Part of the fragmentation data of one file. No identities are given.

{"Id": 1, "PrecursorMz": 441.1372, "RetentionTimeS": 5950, "mz": [441.1372], "intensity": [100]}
